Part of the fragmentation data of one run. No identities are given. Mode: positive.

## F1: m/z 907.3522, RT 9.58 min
#mass/charge	intensity
907.3514	100.0
836.6711	6.7
835.6697	5.3
777.5981	3.6
305.9802	3.1
776.6014	2.9
837.6813	2.2
653.6074	1.9
903.7427	1.8
652.5926	1.7
515.1937	1.5
778.6057	1.5
184.0761	1.5
146.9834	1.3

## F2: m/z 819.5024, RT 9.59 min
#mass/charge	intensity
184.0737	100.0
819.5020	33.8
185.0767	19.1
186.0787	12.7
517.2777	7.3

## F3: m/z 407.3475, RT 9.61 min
#mass/charge	intensity
184.0742	100.0
264.2701	43.7
265.2720	13.8
125.0005	13.7
185.0771	9.1
86.0982	5.7

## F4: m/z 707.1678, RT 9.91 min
#mass/charge	intensity
707.1682	100.0
184.0735	10.6
184.8895	3.9
357.0678	3.9
602.2974	3.7
216.9241	3.4
200.9516	2.8
705.5333	2.8
355.0687	2.8
356.0675	2.2
310.8386	2.1

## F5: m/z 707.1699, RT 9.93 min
#mass/charge	intensity
707.1672	100.0
184.0741	4.3
355.0670	3.9
357.0735	3.6
252.8791	2.9
158.9634	1.9
226.9519	1.9
300.0684	1.8
200.9547	1.7
356.0737	1.7

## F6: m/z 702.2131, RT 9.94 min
#mass/charge	intensity
355.0693	100.0
299.0633	41.8
359.0298	39.0
223.0655	37.9
285.0104	34.2
371.1013	25.8
226.9530	25.2
356.0708	22.8
383.2175	20.8
429.0895	19.4
184.0738	18.6
158.9641	18.0
184.8872	16.8
286.0105	16.7
698.9405	14.8
225.0421	14.7
297.0844	14.4
149.0439	14.1
357.0680	13.4
360.0281	11.6
206.8974	11.5
281.0530	11.5
699.5356	11.3
342.7752	11.2

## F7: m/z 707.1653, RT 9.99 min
#mass/charge	intensity
707.1710	100.0
184.8859	8.9
200.9524	8.8
184.0727	6.4
705.4632	6.1
158.9618	5.6
216.9226	5.4

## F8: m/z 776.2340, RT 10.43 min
#mass/charge	intensity
355.0710	100.0
223.0637	44.2
299.0637	39.0
356.0728	34.5
371.1052	28.6
647.5618	28.6
359.0286	27.2
429.0911	25.8
167.0563	22.1
648.5595	20.9
216.9218	19.5
341.0168	15.9
360.0296	15.4
357.0666	15.0
287.0068	11.4
285.0114	10.8
226.9519	10.4
281.0500	10.2
372.1036	10.0
361.0255	9.1
430.1017	9.1
358.0682	8.5
225.0453	8.3
445.1206	7.5
224.0613	7.5

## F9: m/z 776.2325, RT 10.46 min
#mass/charge	intensity
355.0702	100.0
223.0638	56.8
299.0627	55.5
359.0264	43.9
647.5557	43.1
356.0694	40.8
371.1024	37.7
285.0093	30.2
360.0255	28.0
648.5613	22.9
216.9221	20.1
372.1045	18.5
300.0637	15.6
445.1226	14.3
297.0832	14.0
357.0702	13.0
225.0400	12.3
303.0247	11.5
224.0690	10.9
281.0521	10.2
341.0172	10.1
268.9754	9.1
149.0467	8.8
361.0237	8.3
429.0950	7.9
266.9990	7.8
200.9554	7.4

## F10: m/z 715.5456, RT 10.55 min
#mass/charge	intensity
647.5587	100.0
648.5614	46.9
216.9238	13.1
226.9538	7.7
649.5697	7.4
137.0586	6.0
713.3557	5.9
713.4303	4.8
580.3271	4.1

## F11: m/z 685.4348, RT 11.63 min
#mass/charge	intensity
685.4351	100.0

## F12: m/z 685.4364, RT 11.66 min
#mass/charge	intensity
685.4357	100.0

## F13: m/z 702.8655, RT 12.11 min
#mass/charge	intensity
226.9529	100.0
158.9651	18.9
294.9384	11.6
430.9129	6.0
362.9311	6.0
90.9762	5.5
227.9562	3.6

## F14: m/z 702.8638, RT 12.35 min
#mass/charge	intensity
226.9520	100.0
158.9644	22.2
362.9264	18.6
430.9132	7.8
294.9401	5.5
90.9772	5.2
227.9553	4.0

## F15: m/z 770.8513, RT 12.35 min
#mass/charge	intensity
226.9518	100.0
362.9268	30.0
430.9138	18.1
158.9642	16.0
294.9398	6.0
90.9767	5.1

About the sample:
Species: Kyphosus
MS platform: maXis
Extract: 50% MeOH/H2O
Material: gut digesta
Method: polar C18, ESI positive, DDA, maXis HD
Gut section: stomach
Project: Fishgut Samples from Kona June 2019
Tags: fish, gut, GI tract, pyloric caecum, stomach
Accession: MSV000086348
